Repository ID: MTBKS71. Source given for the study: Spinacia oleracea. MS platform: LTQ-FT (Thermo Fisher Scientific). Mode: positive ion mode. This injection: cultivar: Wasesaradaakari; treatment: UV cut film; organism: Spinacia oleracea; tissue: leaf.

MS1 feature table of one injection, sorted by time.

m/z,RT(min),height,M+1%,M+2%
378.030,45.83,8.8e3,-,-
1165.672,45.83,8.5e3,-,-
236.184,45.85,2.5e4,-,-
394.906,45.85,1.8e4,-,-
502.604,45.85,1.8e4,-,-
425.284,45.85,1.7e4,-,-
460.723,45.85,1.7e4,-,-
853.477,45.85,1.4e4,-,-
368.579,45.85,1.2e4,-,-
717.569,45.85,8.0e3,63,-
654.511,45.88,2.8e4,-,-
1120.735,45.88,2.2e4,32,-
614.262,45.88,2.1e4,-,-
552.838,45.88,1.6e4,-,-
975.547,45.88,1.3e4,-,-
394.889,45.88,1.1e4,-,-
460.702,45.88,1.1e4,-,-
788.621,45.88,8.4e3,41,-
1279.212,45.91,2.7e4,-,-
394.883,45.91,8.0e3,-,-
956.626,45.93,2.5e4,-,-
1007.645,45.93,1.6e4,54,-
758.546,45.93,1.4e4,-,-
761.591,45.93,1.2e4,-,-
792.593,45.93,9.2e3,-,-
1312.627,45.93,8.3e3,83,105
613.468,45.96,2.2e4,-,-
959.575,45.96,2.1e4,57,-
772.588,45.96,1.1e4,-,-
784.478,45.96,1.1e4,-,-
496.341,45.96,9.9e3,-,-
1262.703,45.96,9.2e3,-,-
940.598,45.96,8.3e3,-,-
552.849,45.99,2.1e4,-,-
733.535,45.99,1.9e4,-,-
425.271,45.99,1.6e4,-,-
460.709,45.99,1.4e4,-,-
335.259,45.99,1.1e4,-,-
968.635,45.99,1.0e4,-,-
786.603,46.01,2.7e4,-,-
691.053,46.01,2.5e4,-,-
614.272,46.01,2.5e4,-,-
775.510,46.01,1.6e4,-,-
394.894,46.01,1.6e4,-,-
368.568,46.01,1.1e4,-,-
761.647,46.01,9.9e3,-,-
621.272,46.04,1.6e4,35,-
957.628,46.04,8.8e3,-,-
309.998,46.07,2.8e4,-,-
614.299,46.07,2.1e4,-,-
552.870,46.07,2.0e4,-,-
921.443,46.07,1.2e4,-,-
502.613,46.07,1.2e4,-,-
425.290,46.07,1.1e4,-,-
601.411,46.07,8.3e3,-,-
976.550,46.07,8.2e3,-,-
757.527,46.09,2.2e4,-,-
381.036,46.09,1.0e4,-,-
691.062,46.12,2.6e4,-,-
614.281,46.12,2.3e4,-,-
789.788,46.12,2.0e4,-,-
552.854,46.12,2.0e4,-,-
1278.711,46.12,1.9e4,-,-
595.473,46.12,1.9e4,-,-
1021.662,46.12,1.6e4,54,-
394.898,46.12,1.5e4,-,-
921.405,46.12,1.5e4,-,-
502.596,46.12,1.5e4,-,-
852.808,46.12,1.5e4,64,-
425.277,46.12,1.4e4,-,-
460.713,46.12,1.3e4,-,-
655.515,46.14,1.6e4,-,-
1261.699,46.14,1.1e4,-,-
1287.707,46.14,8.9e3,-,-
584.419,46.14,8.9e3,-,-
774.604,46.14,8.5e3,-,-
834.575,46.14,8.3e3,44,-
583.416,46.17,2.6e4,33,-
502.590,46.17,1.6e4,-,-
937.551,46.17,1.2e4,57,-
378.030,46.17,1.1e4,-,-
615.406,46.17,9.8e3,-,-
996.629,46.17,8.4e3,50,-
810.594,46.20,2.8e4,-,-
236.184,46.20,2.4e4,-,-
760.590,46.20,1.6e4,53,-
719.599,46.20,1.6e4,-,-
787.607,46.20,1.5e4,-,-
1382.070,46.20,1.4e4,-,-
425.264,46.20,1.2e4,-,-
389.112,46.20,9.7e3,-,-
595.474,46.22,1.4e4,-,-
308.001,46.25,2.8e4,-,-
368.572,46.25,1.0e4,-,-
614.471,46.25,9.5e3,-,-
311.995,46.25,9.0e3,-,-
735.565,46.28,1.4e4,-,-
381.036,46.30,1.0e4,-,-
789.761,46.33,1.1e4,-,-
614.263,46.33,9.5e3,-,-
541.282,46.36,2.1e4,-,-
1134.750,46.36,1.3e4,-,-
921.387,46.36,9.9e3,-,-
852.809,46.38,1.4e4,135,-
394.889,46.38,8.5e3,-,-
376.033,46.38,8.1e3,-,-
460.700,46.38,8.1e3,-,-
789.773,46.41,2.0e4,-,-
368.569,46.41,9.6e3,-,-
1280.214,46.44,1.4e4,-,-
425.278,46.49,1.1e4,-,-
378.030,46.52,9.4e3,-,-
1045.847,46.52,8.9e3,-,-
322.274,46.57,9.8e3,-,-
236.184,46.60,2.3e4,-,-
921.421,46.60,1.2e4,-,-
339.346,46.60,9.9e3,-,-
308.001,46.63,2.4e4,-,-
394.902,46.63,1.4e4,-,-
425.280,46.63,1.4e4,-,-
614.286,46.65,2.3e4,-,-
691.072,46.65,2.2e4,-,-
552.859,46.65,1.9e4,-,-
789.795,46.65,1.7e4,-,-
502.600,46.65,1.4e4,-,-
460.717,46.65,1.2e4,-,-
368.577,46.65,9.0e3,-,-
614.293,46.71,1.7e4,-,-
552.865,46.71,1.6e4,-,-
1105.705,46.71,1.3e4,-,-
425.285,46.71,1.1e4,-,-
394.907,46.71,1.1e4,-,-
460.725,46.71,9.6e3,-,-
368.580,46.71,8.4e3,-,-
541.283,46.74,2.2e4,-,-
614.301,46.74,1.6e4,-,-
502.612,46.74,1.0e4,-,-
381.036,46.74,1.0e4,-,-
394.912,46.74,9.6e3,-,-
754.557,46.82,1.8e4,-,-
599.411,46.82,1.3e4,33,80
691.042,46.85,2.0e4,-,-
614.263,46.85,1.9e4,-,-
552.838,46.85,1.7e4,-,-
502.581,46.85,1.2e4,-,-
425.262,46.85,1.2e4,-,-
460.700,46.85,1.2e4,-,-
394.888,46.85,1.1e4,-,-
660.425,46.85,1.0e4,-,-
1382.044,46.85,1.0e4,-,-
916.610,46.88,1.1e4,-,-
236.184,46.90,2.5e4,-,-
1105.631,46.93,1.3e4,-,-
921.366,46.93,1.2e4,-,-
460.693,46.93,1.2e4,-,-
502.573,46.93,1.1e4,-,-
915.607,46.99,2.0e4,-,-
691.075,46.99,1.3e4,-,-
618.425,46.99,8.3e3,-,-
789.779,47.05,1.4e4,-,-
502.592,47.05,1.1e4,-,-
541.282,47.07,2.2e4,-,-
382.030,47.10,9.0e3,-,-
308.001,47.13,2.6e4,-,-
614.250,47.13,2.0e4,-,-
381.036,47.13,1.1e4,-,-
311.995,47.13,1.1e4,-,-
394.891,47.16,1.2e4,-,-
460.704,47.16,1.1e4,-,-
614.265,47.19,2.1e4,-,-
617.422,47.19,1.8e4,-,-
789.763,47.19,1.6e4,-,-
469.355,47.19,1.5e4,-,-
425.266,47.19,1.1e4,-,-
1342.841,47.19,9.6e3,-,-
635.432,47.21,1.5e4,48,-
1366.849,47.21,1.1e4,-,-
933.637,47.24,2.1e4,32,-
921.392,47.24,1.1e4,-,-
1045.847,47.24,9.2e3,-,-
691.057,47.27,2.0e4,-,-
1382.069,47.27,1.2e4,-,-
394.902,47.27,8.7e3,-,-
425.279,47.27,8.6e3,-,-
552.849,47.29,1.7e4,-,-
789.776,47.29,1.6e4,-,-
583.416,47.29,1.6e4,47,-
394.894,47.29,1.2e4,-,-
308.001,47.32,2.5e4,-,-
541.282,47.32,2.2e4,-,-
541.617,47.32,9.4e3,-,-
1105.678,47.35,9.7e3,-,-
394.897,47.38,1.4e4,-,-
425.272,47.38,1.2e4,-,-
921.402,47.38,1.1e4,-,-
311.995,47.38,1.0e4,-,-
614.277,47.41,1.9e4,-,-
502.592,47.41,1.2e4,-,-
236.184,47.44,2.0e4,-,-
1071.571,47.44,1.3e4,172,-
1072.573,47.47,1.5e4,-,-
1072.907,47.47,1.2e4,-,-
1072.239,47.49,1.9e4,-,-
691.032,47.49,1.6e4,-,-
614.253,47.49,1.5e4,-,-
789.748,47.49,1.2e4,-,-
1464.108,47.61,9.7e3,-,-
483.273,47.64,1.0e4,32,-
541.283,47.67,2.3e4,-,-
614.245,47.67,1.2e4,-,-
691.014,47.69,1.4e4,-,-
614.265,47.75,1.9e4,-,-
1340.834,47.78,2.6e4,86,-
236.184,47.78,2.2e4,-,-
394.888,47.78,1.3e4,-,-
368.560,47.78,8.3e3,-,-
353.269,47.81,9.0e3,-,-
614.288,47.83,1.5e4,-,-
425.279,47.83,8.5e3,-,-
349.274,47.83,8.3e3,-,-
236.184,47.89,2.4e4,-,-
552.824,47.89,1.5e4,-,-
460.689,47.89,1.1e4,-,-
394.878,47.89,1.1e4,-,-
394.891,47.92,1.3e4,-,-
691.052,47.95,1.9e4,-,-
378.030,47.95,8.4e3,-,-
691.042,47.97,2.4e4,-,-
614.262,47.97,2.2e4,-,-
552.836,47.97,1.9e4,-,-
789.756,47.97,1.8e4,-,-
502.579,47.97,1.5e4,-,-
394.887,47.97,1.3e4,-,-
425.261,47.97,1.3e4,-,-
460.699,47.97,1.2e4,-,-
368.561,47.97,8.3e3,-,-
425.267,48.00,1.2e4,-,-
552.845,48.03,1.5e4,-,-
921.387,48.03,1.2e4,-,-
460.705,48.03,1.1e4,-,-
541.617,48.06,8.5e3,-,-
691.028,48.08,2.0e4,-,-
614.250,48.08,1.8e4,-,-
789.743,48.08,1.7e4,-,-
552.827,48.08,1.5e4,-,-
921.366,48.08,1.2e4,-,-
1184.170,48.11,2.6e4,29,-
614.235,48.11,1.4e4,-,-
691.011,48.14,1.7e4,-,-
552.807,48.14,1.4e4,-,-
350.118,48.14,1.4e4,-,-
394.864,48.14,1.1e4,-,-
502.555,48.14,1.0e4,-,-
790.116,48.14,9.8e3,-,-
425.239,48.14,9.1e3,-,-
1480.062,48.17,2.3e4,-,-
785.463,48.17,2.3e4,-,-
236.184,48.17,2.2e4,-,-
394.878,48.17,1.0e4,-,-
460.692,48.17,9.2e3,-,-
425.252,48.17,9.2e3,-,-
583.416,48.22,1.3e4,39,37
541.283,48.25,1.4e4,-,-
1097.622,48.25,1.0e4,-,-
831.576,48.28,2.9e4,-,-
1479.059,48.28,2.6e4,-,-
786.466,48.28,1.1e4,-,-
309.998,48.30,2.8e4,-,-
1044.843,48.30,2.4e4,-,-
614.271,48.30,2.3e4,-,-
585.438,48.30,2.2e4,-,-
552.845,48.30,2.0e4,-,-
502.587,48.30,1.5e4,-,-
425.266,48.30,1.4e4,-,-
394.890,48.30,1.4e4,-,-
921.394,48.30,1.4e4,-,-
1123.546,48.30,1.3e4,-,-
1382.058,48.30,1.3e4,-,-
460.701,48.30,1.2e4,-,-
1358.795,48.30,1.1e4,-,-
764.506,48.30,1.1e4,-,-
311.995,48.30,1.0e4,-,-
368.563,48.30,8.6e3,-,-
691.055,48.33,2.4e4,-,-
236.184,48.33,2.0e4,-,-
1105.665,48.33,1.6e4,-,-
1481.065,48.33,1.2e4,41,-
909.560,48.33,9.7e3,54,-
792.565,48.33,8.5e3,-,-
817.560,48.36,2.7e4,54,18
789.778,48.36,2.5e4,-,-
691.064,48.36,2.0e4,-,-
614.279,48.36,1.9e4,-,-
552.852,48.36,1.7e4,-,-
747.481,48.36,1.6e4,52,-
394.894,48.36,1.4e4,-,-
460.709,48.36,1.4e4,-,-
502.594,48.36,1.3e4,-,-
425.275,48.36,1.2e4,-,-
381.036,48.36,9.8e3,-,-
1104.710,48.36,8.8e3,-,-
834.575,48.36,8.8e3,-,-
368.568,48.36,8.4e3,-,-
1183.669,48.38,2.7e4,-,-
567.442,48.38,1.7e4,-,-
1045.846,48.38,1.5e4,40,-
832.579,48.38,1.3e4,-,-
586.442,48.38,8.3e3,-,-
729.497,48.41,2.2e4,48,16
1124.538,48.41,2.0e4,56,-
614.291,48.41,1.8e4,-,-
552.863,48.41,1.4e4,-,-
335.258,48.41,1.0e4,-,-
353.269,48.41,8.2e3,-,-
766.540,48.44,2.5e4,-,-
1122.542,48.44,1.9e4,-,-
806.544,48.44,1.5e4,-,-
236.184,48.46,2.1e4,-,-
614.259,48.46,1.7e4,-,-
789.758,48.46,1.4e4,-,-
1382.031,48.49,1.1e4,-,-
1185.172,48.52,1.3e4,-,-
1041.784,48.52,1.1e4,66,-
552.823,48.52,8.8e3,-,-
789.748,48.57,1.4e4,-,-
460.695,48.57,1.0e4,-,-
1101.643,48.57,8.4e3,-,-
1096.618,48.60,1.5e4,-,-
614.249,48.60,1.5e4,-,-
552.828,48.60,1.4e4,-,-
921.375,48.60,1.1e4,-,-
425.255,48.60,1.0e4,-,-
394.878,48.60,9.0e3,-,-
1184.671,48.63,2.3e4,-,-
1242.842,48.63,9.1e3,95,53
1105.659,48.69,1.2e4,-,-
425.270,48.69,1.2e4,-,-
786.466,48.69,9.6e3,-,-
368.570,48.71,9.8e3,-,-
425.258,48.74,9.4e3,-,-
394.886,48.77,1.0e4,-,-
425.278,48.83,8.1e3,-,-
812.546,48.86,1.9e4,-,-
1104.617,48.88,1.0e4,-,-
425.273,48.88,9.6e3,-,-
311.995,48.88,8.2e3,-,-
502.595,48.91,1.2e4,-,-
522.357,48.91,1.2e4,-,-
308.001,48.94,2.5e4,-,-
541.282,48.94,1.4e4,55,-
236.184,48.97,2.2e4,-,-
691.074,48.97,2.0e4,-,-
614.290,48.97,1.9e4,-,-
552.862,48.97,1.5e4,-,-
425.281,48.97,1.2e4,-,-
502.603,48.97,1.2e4,-,-
394.904,48.97,1.2e4,-,-
552.870,48.97,8.4e3,-,-
368.580,48.97,8.3e3,-,-
350.117,49.03,1.8e4,-,-
614.301,49.06,1.4e4,-,-
789.808,49.06,1.2e4,-,-
552.877,49.06,1.2e4,-,-
1227.893,49.06,1.0e4,-,-
502.611,49.06,9.7e3,-,-
1382.132,49.06,9.3e3,-,-
425.291,49.06,8.8e3,-,-
1105.716,49.06,8.7e3,-,-
394.914,49.06,8.5e3,-,-
469.355,49.09,8.7e3,40,-
1382.083,49.12,1.1e4,-,-
308.001,49.15,2.7e4,-,-
1464.108,49.15,8.9e3,-,-
552.853,49.18,1.5e4,-,-
813.549,49.18,1.1e4,-,-
236.184,49.21,2.0e4,-,-
425.274,49.21,1.1e4,-,-
541.282,49.27,1.5e4,-,-
1105.676,49.27,1.2e4,-,-
409.274,49.30,1.1e4,-,-
311.995,49.30,9.0e3,-,-
309.998,49.33,2.4e4,-,-
691.059,49.33,2.0e4,-,-
614.277,49.33,1.8e4,-,-
394.899,49.33,1.2e4,-,-
552.847,49.36,1.5e4,-,-
502.588,49.36,1.2e4,-,-
1105.663,49.36,9.1e3,-,-
308.001,49.39,2.7e4,-,-
324.290,49.39,1.8e4,18,-
567.442,49.39,1.1e4,-,-
552.835,49.39,9.9e3,-,-
789.754,49.39,9.0e3,-,-
614.295,49.41,1.6e4,-,-
1105.706,49.41,9.2e3,-,-
236.184,49.47,1.9e4,-,-
789.781,49.50,1.5e4,-,-
921.407,49.50,1.0e4,-,-
1066.240,49.53,1.6e4,167,-
1105.691,49.56,1.1e4,-,-
